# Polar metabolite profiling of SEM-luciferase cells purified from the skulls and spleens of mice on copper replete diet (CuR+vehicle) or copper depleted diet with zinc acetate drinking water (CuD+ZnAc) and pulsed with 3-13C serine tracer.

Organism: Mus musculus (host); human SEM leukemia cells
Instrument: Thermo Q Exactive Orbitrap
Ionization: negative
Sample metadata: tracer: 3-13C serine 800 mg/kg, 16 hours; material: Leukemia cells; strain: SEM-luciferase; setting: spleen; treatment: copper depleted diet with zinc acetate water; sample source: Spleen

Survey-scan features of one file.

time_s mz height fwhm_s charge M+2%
921 124.004 9.0e4 52 - -
921 154.981 6.7e4 31 - -
921 341.110 6.7e4 12 - -
921 184.025 6.5e4 18 - -
922 454.925 8.7e4 21 - -
922 197.974 8.2e4 12 - -
923 428.952 1.0e5 18 - -
923 130.015 6.9e4 72 - -
923 285.208 6.8e4 20 - -
924 125.900 1.9e5 7 - -
926 139.976 7.5e4 29 - -
926 222.041 7.2e4 55 - -
927 175.017 1.3e5 19 - -
927 153.991 1.2e5 45 - -
927 178.015 9.4e4 65 - -
927 275.980 7.7e4 25 - -
928 111.009 1.7e6 20 - -
928 216.910 8.1e4 61 - -
928 127.052 7.9e4 137 - -
928 103.040 7.2e4 22 - -
928 209.003 6.6e4 9 - -
928 197.010 6.5e4 25 - -
928 229.036 6.5e4 8 - -
929 112.988 6.0e5 13 - -
929 268.047 1.0e5 28 - -
929 257.926 6.9e4 6 - -
929 102.028 6.7e4 22 - -
930 444.949 5.8e5 22 - -
930 197.997 1.9e5 7 - -
930 229.000 1.7e5 16 - -
930 154.004 1.1e5 12 - -
930 94.984 8.3e4 19 - -
930 197.959 8.0e4 93 - -
930 206.164 7.1e4 13 - -
930 183.000 6.7e4 6 - -
933 130.034 6.6e4 37 - -
934 125.900 1.8e5 33 - -
934 336.900 9.6e4 66 - -
934 215.093 8.5e4 105 - -
934 337.332 7.4e4 54 - -
934 322.998 7.0e4 27 - -
935 446.945 7.9e4 19 - -
935 141.031 7.6e4 22 - -
935 354.880 6.6e4 18 - -
936 335.009 3.3e5 26 1 14
936 445.952 1.1e5 25 - -
936 185.119 6.5e4 20 - -
937 141.002 1.2e6 18 - -
937 196.026 7.4e4 9 - -
937 219.176 6.9e4 27 - -
937 203.093 6.5e4 35 - -
939 382.966 6.4e5 21 1 -
939 184.992 3.3e5 19 - -
939 245.954 2.9e5 22 - -
939 231.993 1.5e5 18 - -
939 229.995 6.3e4 19 - -
940 138.020 1.2e6 49 - -
940 94.993 4.9e5 200 - -
940 271.988 3.5e5 15 - -
940 225.005 2.7e5 33 - -
940 351.004 1.0e5 20 - -
940 347.027 6.7e4 6 - -
940 193.015 6.3e4 51 - -
941 197.997 1.7e5 9 - -
941 142.005 9.4e4 18 - -
941 155.072 7.3e4 11 - -
942 163.041 9.8e4 44 - -
942 114.937 8.7e4 6 - -
942 287.954 7.7e4 13 - -
942 244.906 7.6e4 35 - -
942 121.041 7.3e4 26 - -
942 102.002 6.4e4 33 - -
943 365.010 1.1e5 22 - -
943 501.218 6.8e4 48 - -
943 381.971 6.7e4 34 - -
946 175.033 1.2e5 5 - -
946 444.966 9.8e4 21 - -
946 154.004 9.6e4 15 - -
947 182.995 6.8e4 12 - -
949 408.005 1.9e5 18 - -
949 197.978 1.7e5 13 - -
949 299.881 8.2e4 36 - -
949 350.862 7.5e4 72 - -
950 264.899 7.8e4 22 - -
950 131.072 6.5e4 34 - -
952 111.009 1.7e6 9 - -
952 99.009 1.3e6 74 - -
952 395.950 1.3e5 18 - -
952 570.999 1.2e5 36 - -
952 359.027 6.3e4 12 - -
953 169.088 7.4e4 13 - -
953 194.940 7.1e4 66 - -
954 389.477 3.8e5 25 2 -
954 154.988 9.3e4 20 - -
954 499.151 7.6e4 67 - -
955 779.964 2.0e5 24 - -
955 197.978 1.8e5 33 - -
955 197.997 1.7e5 58 - -
955 198.000 9.5e4 16 - -
955 341.197 7.8e4 114 - -
956 229.036 6.6e4 13 - -
957 106.041 3.5e5 5 - -
957 164.989 6.8e4 61 - -
957 103.040 6.8e4 25 - -
957 110.036 6.8e4 31 - -
957 271.229 6.6e4 25 - -
959 155.035 8.4e4 24 - -
959 114.936 7.5e4 18 - -
959 163.077 6.9e4 87 - -
960 111.009 1.6e6 14 - -
960 175.033 1.4e5 15 - -
960 193.036 6.9e4 31 - -
961 390.475 8.8e4 24 - -
961 780.965 7.9e4 19 - -
961 141.031 7.0e4 32 - -
962 175.017 1.3e5 5 - -
962 191.057 7.9e4 78 - -
963 298.914 9.5e4 97 - -
963 105.936 6.8e4 32 - -
964 134.973 6.6e4 22 - -
966 194.906 1.9e6 150 - -
966 272.884 5.1e5 146 - -
966 485.135 6.5e4 49 - -
967 125.901 1.8e5 26 - -
967 287.954 6.9e4 15 - -
967 372.972 6.6e4 12 - -
968 96.978 3.8e5 46 - -
968 273.884 1.1e5 68 - -
968 154.003 1.1e5 25 - -
968 154.051 7.6e4 39 - -
969 309.986 7.5e4 21 - -
972 216.052 8.2e4 28 - -
972 276.017 7.2e4 25 - -
972 220.147 6.3e4 52 - -
974 111.009 1.5e6 6 - -
974 231.975 2.0e5 26 - -
974 406.904 1.4e5 67 - -
974 196.904 9.8e4 124 - -
974 169.099 6.5e4 11 - -
975 405.033 7.1e4 13 - -
975 220.937 6.5e4 33 - -
976 96.978 3.9e5 64 - -
976 125.900 2.1e5 21 - -
976 353.976 1.7e5 24 - -
976 175.033 1.3e5 15 - -
976 154.004 1.0e5 20 - -
976 124.004 8.4e4 65 - -
976 286.913 7.2e4 90 - -
976 94.984 7.1e4 9 - -
976 184.992 7.0e4 8 - -
976 114.935 6.5e4 22 - -
977 261.967 3.3e5 20 - -
977 259.047 7.6e4 74 - -
979 111.009 1.6e6 6 - -
979 341.110 6.9e4 11 - -
979 269.249 6.5e4 39 - -
980 132.868 2.3e5 170 - -
981 381.989 4.7e5 21 1 -
981 195.906 3.4e5 144 - -
981 328.926 2.3e5 104 - -
981 182.046 7.1e4 55 - -
982 197.978 1.7e5 43 - -
982 276.932 6.8e4 59 - -
982 165.031 6.5e4 7 - -
983 111.009 1.5e6 6 - -
983 155.000 6.7e5 8 - -
983 139.040 6.8e4 70 - -
984 134.865 1.4e5 114 - -
984 94.983 9.8e4 33 - -
984 130.999 6.4e4 31 - -
986 310.903 6.8e4 13 - -
988 131.072 7.1e4 26 - -
989 125.900 1.8e5 21 - -
989 210.932 9.3e4 116 - -
990 197.975 7.4e4 12 - -
990 203.093 6.9e4 60 - -
990 164.989 6.7e4 9 - -
990 114.936 6.6e4 37 - -
992 235.954 2.9e5 91 - -
992 208.935 1.9e5 88 - -
992 186.041 8.0e4 134 - -
992 259.978 7.8e4 32 - -
993 94.984 8.9e4 35 - -
994 112.988 4.9e5 7 - -
994 153.990 9.4e4 9 - -
994 376.862 6.6e4 12 - -
995 105.020 1.1e6 18 - -
995 313.932 2.4e5 83 - -
995 136.863 8.5e4 86 - -
1000 197.997 1.6e5 14 - -
1000 154.004 1.1e5 7 - -
1002 175.017 9.9e4 8 - -
1003 183.030 6.5e4 54 - -
1005 314.887 8.8e4 97 - -
1006 401.961 1.1e5 19 - -
1007 197.979 1.6e5 13 - -
1007 425.972 1.5e5 17 - -
1007 165.067 6.7e4 30 - -
1009 112.988 4.4e5 5 - -
1010 228.994 1.8e5 48 - -
1012 175.017 1.0e5 9 - -
1012 153.991 9.7e4 22 - -
1013 175.033 1.0e5 7 - -
1014 197.996 1.5e5 11 - -
1014 299.881 9.3e4 53 - -
1014 173.119 6.4e4 34 - -
1015 111.009 1.7e6 35 - -
1015 80.965 1.4e6 80 - -
1015 105.020 1.1e6 8 - -
1015 125.901 1.9e5 21 - -
1015 72.009 6.6e4 68 - -
1016 138.020 9.9e5 40 - -
1016 286.988 7.2e4 15 - -
1016 160.026 6.9e4 73 - -
1019 154.003 9.4e4 24 - -
1020 114.936 7.0e4 22 - -
1021 114.002 6.3e4 27 - -
1022 125.901 2.4e5 17 - -
1022 106.041 1.6e5 9 - -
1022 197.978 1.5e5 8 - -
1023 99.009 1.2e6 17 - -
1023 197.959 6.9e4 24 - -
1028 94.983 1.1e5 18 - -
1032 112.988 4.5e5 6 - -
1032 268.977 1.0e5 25 - -
1033 173.119 6.5e4 13 - -
1034 103.040 7.5e4 7 - -
1035 197.978 1.9e5 18 - -
1035 197.980 1.5e5 8 - -
1035 175.017 1.4e5 9 - -
1038 138.020 1.0e6 19 - -
1038 112.988 4.8e5 9 - -
1041 216.052 6.4e4 27 - -
1045 138.020 9.6e5 7 - -
